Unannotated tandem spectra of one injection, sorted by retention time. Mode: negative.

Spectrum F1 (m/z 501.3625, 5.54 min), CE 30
**Dominant** 501.2901
**Trace** 501.1176 501.4713 501.5081

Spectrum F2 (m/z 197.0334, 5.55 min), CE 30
**Dominant** 55.2730 103.7870

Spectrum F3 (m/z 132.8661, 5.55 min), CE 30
**Dominant** 132.8662
**Trace** 81.6149

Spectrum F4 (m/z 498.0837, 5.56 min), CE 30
**Dominant** 55.3646
**Major** 55.3680 124.5681

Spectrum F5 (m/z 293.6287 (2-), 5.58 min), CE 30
**Dominant** 293.6288
**Trace** 73.4052 73.4096 79.9557 96.9582 196.7633 196.7854 304.2212 490.2980

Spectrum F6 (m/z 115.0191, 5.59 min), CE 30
**Dominant** 115.0196
**Minor** 97.4029 108.0159

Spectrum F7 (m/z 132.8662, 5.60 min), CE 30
**Dominant** 132.8661
**Trace** 75.0071

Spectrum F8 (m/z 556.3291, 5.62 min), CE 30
**Dominant** 556.3290
**Trace** 61.8135 139.0777 139.0907

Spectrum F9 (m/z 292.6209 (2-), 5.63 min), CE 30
**Dominant** 292.6209
**Trace** 96.9584 120.4895 121.8151 173.0883 199.3757 199.3942 225.5310 332.5100 407.6460 433.3029 443.0500

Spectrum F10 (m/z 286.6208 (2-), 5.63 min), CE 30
**Dominant** 286.6209
**Minor** 96.9584 476.2832
**Trace** 51.6105 56.0744 59.4279 93.4846 222.2582 477.2830

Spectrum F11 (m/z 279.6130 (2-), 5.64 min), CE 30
**Dominant** 279.6131
**Major** 96.9585 462.2664
**Trace** 69.9013 197.2107 463.2716

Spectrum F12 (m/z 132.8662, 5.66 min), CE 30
**Dominant** 132.8662
**Trace** 86.9267

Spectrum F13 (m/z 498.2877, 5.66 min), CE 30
**Dominant** 498.2874
**Trace** 196.9013

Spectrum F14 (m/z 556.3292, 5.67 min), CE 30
**Dominant** 556.3291
**Trace** 139.0777 139.0913

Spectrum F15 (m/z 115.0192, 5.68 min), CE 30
**Dominant** 115.0192
**Minor** 51.3737 76.9887 97.4882

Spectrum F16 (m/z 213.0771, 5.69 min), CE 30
**Dominant** 213.0769
**Minor** 64.9687 147.0986 149.1148 197.9906
**Trace** 50.8982 63.9608 93.0526 142.0036 153.0948

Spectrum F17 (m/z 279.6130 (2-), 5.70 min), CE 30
**Dominant** 279.6129
**Major** 96.9584 462.2667
**Trace** 51.3625 53.1477 59.3024 69.9018 69.9054 79.9555 197.4121 200.9260 236.9011 243.0461 461.2490 463.2693 530.3467

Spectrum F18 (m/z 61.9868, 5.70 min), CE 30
**Dominant** 61.9867

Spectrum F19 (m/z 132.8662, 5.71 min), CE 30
**Dominant** 132.8661
**Trace** 75.0073 80.0369

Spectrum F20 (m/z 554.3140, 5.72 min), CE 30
**Dominant** 554.3137
**Trace** 61.5895 61.5934 138.5744

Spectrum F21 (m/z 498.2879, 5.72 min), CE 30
**Dominant** 498.2877
**Trace** 55.3645 55.3678 124.5684 462.2845

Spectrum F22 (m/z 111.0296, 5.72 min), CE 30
**Dominant** 54.0916 84.0183 111.0300
**Major** 52.2105 54.0143

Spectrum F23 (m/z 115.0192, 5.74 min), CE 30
**Dominant** 115.0194
**Minor** 67.5110 84.2106

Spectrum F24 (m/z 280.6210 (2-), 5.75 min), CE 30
**Dominant** 280.6205
**Major** 96.9583
**Minor** 464.2824
**Trace** 112.9862 115.2648 118.7145 142.7965

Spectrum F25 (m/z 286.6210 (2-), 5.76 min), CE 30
**Dominant** 286.6210
**Minor** 96.9584 476.2836
**Trace** 52.4478 65.5509 71.6538 76.8252 77.7155 77.8350 93.9782 119.7651 131.3021 190.9101 355.7296 356.4857 364.2373 530.5327 539.2299

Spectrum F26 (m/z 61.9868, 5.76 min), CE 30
**Dominant** 61.9867

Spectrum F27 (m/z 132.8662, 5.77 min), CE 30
**Dominant** 132.8662
**Trace** 52.0550 52.9970 53.9495 72.9914 75.0068 76.0111

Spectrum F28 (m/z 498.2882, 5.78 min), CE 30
**Dominant** 498.2876
**Trace** 55.3646 55.3678 83.0537

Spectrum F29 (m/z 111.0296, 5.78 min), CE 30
**Dominant** 50.6172 83.0121 100.8040 111.0294
**Major** 61.7323

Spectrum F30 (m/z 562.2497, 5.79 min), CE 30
**Dominant** 482.2928
**Trace** 53.5873 53.5906 120.5696 482.1257 562.2507

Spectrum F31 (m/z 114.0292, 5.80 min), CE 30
**Dominant** 114.0294
**Major** 71.0234
**Minor** 54.0229 61.7574 64.1917 77.5093 108.4418

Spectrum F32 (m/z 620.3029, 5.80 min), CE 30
**Dominant** 482.2925
**Minor** 562.2485
**Trace** 53.5873

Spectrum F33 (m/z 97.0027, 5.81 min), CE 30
**Dominant** 97.0026
**Minor** 67.2403 78.9575 80.8320 82.8091

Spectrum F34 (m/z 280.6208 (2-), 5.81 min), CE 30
**Dominant** 280.6208
**Minor** 96.9585 464.2818
**Trace** 70.1533 70.1581 197.4089 465.2860

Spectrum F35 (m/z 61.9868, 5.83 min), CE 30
**Dominant** 61.9867

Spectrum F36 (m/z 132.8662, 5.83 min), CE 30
**Dominant** 132.8661
**Trace** 55.0090 62.9597 72.9914 75.0070

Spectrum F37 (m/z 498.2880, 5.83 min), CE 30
**Dominant** 498.2877
**Trace** 55.3645 123.8572 226.2234

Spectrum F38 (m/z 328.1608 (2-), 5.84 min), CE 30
**Dominant** 328.1606
**Major** 75.0071 85.0277 96.9584 481.2962
**Minor** 113.0226 581.3120
**Trace** 59.0122 70.3662 73.2456 75.6277 87.0008 87.2953 125.5756 135.0976 340.4703 379.1966 448.8261

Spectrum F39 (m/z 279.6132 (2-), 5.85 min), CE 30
**Dominant** 279.6130
**Major** 96.9584
**Minor** 200.9256 462.2680
**Trace** 53.6453 60.2051 150.1104 154.2032 181.0503 236.9028 242.0133 244.5093 311.4262 320.0256

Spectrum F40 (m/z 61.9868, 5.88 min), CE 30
**Dominant** 61.9868

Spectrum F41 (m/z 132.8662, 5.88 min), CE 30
**Dominant** 132.8661
**Trace** 72.9913 75.0069 120.1096

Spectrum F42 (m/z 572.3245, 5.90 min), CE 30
**Dominant** 572.3242
**Trace** 147.1115 152.0005 171.1577 204.8780 420.0405 505.1387

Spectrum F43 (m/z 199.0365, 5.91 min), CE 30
**Dominant** 196.9620
**Minor** 51.4917 57.7753 68.4565 80.2235 184.8658

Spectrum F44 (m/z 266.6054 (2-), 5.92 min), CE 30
**Dominant** 266.6052
**Minor** 96.9585 199.7752
**Trace** 72.2009 96.2457 111.1001 121.9887 156.8882 203.8064 211.7252 436.2549 468.0709

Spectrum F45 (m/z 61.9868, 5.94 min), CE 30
**Dominant** 61.9868

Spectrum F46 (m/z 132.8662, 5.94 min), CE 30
**Dominant** 132.8661
**Trace** 57.0568 71.9785 72.9913 75.0070

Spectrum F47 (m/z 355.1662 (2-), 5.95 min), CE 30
**Dominant** 267.1503 535.3082
**Major** 85.0279 113.0227
**Minor** 59.0123 71.0123 75.0072 95.0124 99.0074 175.0238 267.6527 355.1686 536.3130
**Trace** 103.0020 129.0179 175.0388 193.0492 267.1173

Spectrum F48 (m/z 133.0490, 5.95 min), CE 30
**Dominant** 72.9914 75.0070
**Major** 73.0754 102.9003 133.0489

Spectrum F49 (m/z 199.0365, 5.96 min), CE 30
**Dominant** 80.8340 82.9941 97.0519 107.1445 169.7107

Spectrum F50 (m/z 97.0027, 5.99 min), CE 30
**Dominant** 97.0027
**Major** 78.9570

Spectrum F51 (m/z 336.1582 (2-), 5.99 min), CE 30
**Dominant** 336.1583
**Major** 96.9585
**Minor** 75.0072 112.0149 497.2922
**Trace** 57.0329 59.0121 85.0277 87.0069 88.7181 113.0227 128.8584 195.3411 259.4529 291.8799 358.4948 463.2834 479.2820

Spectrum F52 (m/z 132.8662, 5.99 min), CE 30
**Dominant** 132.8661
**Trace** 64.9056 72.9913 75.0070 95.0934

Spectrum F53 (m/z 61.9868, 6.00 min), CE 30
**Dominant** 61.9867

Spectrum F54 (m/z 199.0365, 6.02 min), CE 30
**Dominant** 50.0243 74.0523 87.0068 102.9787

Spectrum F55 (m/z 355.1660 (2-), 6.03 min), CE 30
**Dominant** 267.1500 535.3086
**Major** 59.0123 85.0278 113.0228 267.6512
**Minor** 71.0123 75.0072 95.0122 99.0070 175.0228 536.3140
**Trace** 87.4011 103.7848 126.6019 160.8738 241.5597 543.4868

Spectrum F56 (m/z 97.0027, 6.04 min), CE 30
**Dominant** 78.9572 97.0028
**Major** 74.7212

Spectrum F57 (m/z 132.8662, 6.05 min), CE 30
**Dominant** 132.8661
**Trace** 72.9914 75.0069

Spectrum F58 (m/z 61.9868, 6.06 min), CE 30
**Dominant** 61.9868

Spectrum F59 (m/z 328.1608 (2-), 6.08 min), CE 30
**Dominant** 328.1607
**Major** 75.0071 85.0280 96.9584 481.2971
**Minor** 113.0229 141.8932 197.2346 239.9056 581.3138
**Trace** 57.1474 59.0124 64.9280 284.9284 304.2135 308.3460 467.2177 578.3130

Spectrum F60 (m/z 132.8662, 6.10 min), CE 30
**Dominant** 132.8662
**Trace** 72.9916 75.0068 77.9913

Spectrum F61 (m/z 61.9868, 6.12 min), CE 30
**Dominant** 61.9867
**Trace** 53.9974

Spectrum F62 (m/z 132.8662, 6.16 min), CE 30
**Dominant** 132.8662
**Trace** 72.9914 75.0072 89.0330

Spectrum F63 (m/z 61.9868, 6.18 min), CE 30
**Dominant** 61.9867
**Trace** 60.9781

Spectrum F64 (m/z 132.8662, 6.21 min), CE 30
**Dominant** 132.8662
**Trace** 72.9914 75.0069

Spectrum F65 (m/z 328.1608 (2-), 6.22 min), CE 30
**Dominant** 328.1608
**Major** 75.0071 85.0278 463.2898 481.2966
**Minor** 71.0122 113.0225 141.8932 581.3116
**Trace** 57.0330 59.0121 84.6043 96.9583 169.7390 206.5014 239.9061 365.0424 474.8286

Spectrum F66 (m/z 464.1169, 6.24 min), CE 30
**Dominant** 74.0231
**Minor** 402.3001
**Trace** 116.0716 400.2831

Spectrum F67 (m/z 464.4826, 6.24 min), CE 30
**Dominant** 74.0231
**Minor** 402.2997
**Trace** 116.0715 116.0821 400.2839

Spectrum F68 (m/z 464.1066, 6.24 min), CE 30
**Dominant** 74.0231
**Minor** 402.2998
**Trace** 116.0715 116.0820 400.2834

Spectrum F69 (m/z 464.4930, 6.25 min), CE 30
**Dominant** 74.0231
**Minor** 402.3007
**Trace** 116.0717 116.0822 400.2837

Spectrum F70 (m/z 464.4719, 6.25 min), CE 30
**Dominant** 74.0231
**Minor** 402.3001
**Trace** 116.0717 116.0820 400.2838 420.3120

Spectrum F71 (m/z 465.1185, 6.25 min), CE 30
**Dominant** 74.0231
**Minor** 75.0264 403.3030
**Trace** 401.2861

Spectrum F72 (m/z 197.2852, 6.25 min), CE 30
**Dominant** 90.7483 92.3014 119.6134

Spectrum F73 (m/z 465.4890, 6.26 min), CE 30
**Dominant** 74.0231
**Minor** 75.0265 403.3021
**Trace** 401.2864

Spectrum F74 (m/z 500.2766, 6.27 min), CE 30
**Dominant** 464.2986
**Minor** 214.9756 363.7632

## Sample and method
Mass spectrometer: Thermo Q Exactive Plus Orbitrap
Study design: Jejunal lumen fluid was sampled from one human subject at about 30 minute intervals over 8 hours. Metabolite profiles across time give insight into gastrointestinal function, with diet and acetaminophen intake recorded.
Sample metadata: method: HILIC, negative mode; run type: pooled QC; material: Jejunum
Data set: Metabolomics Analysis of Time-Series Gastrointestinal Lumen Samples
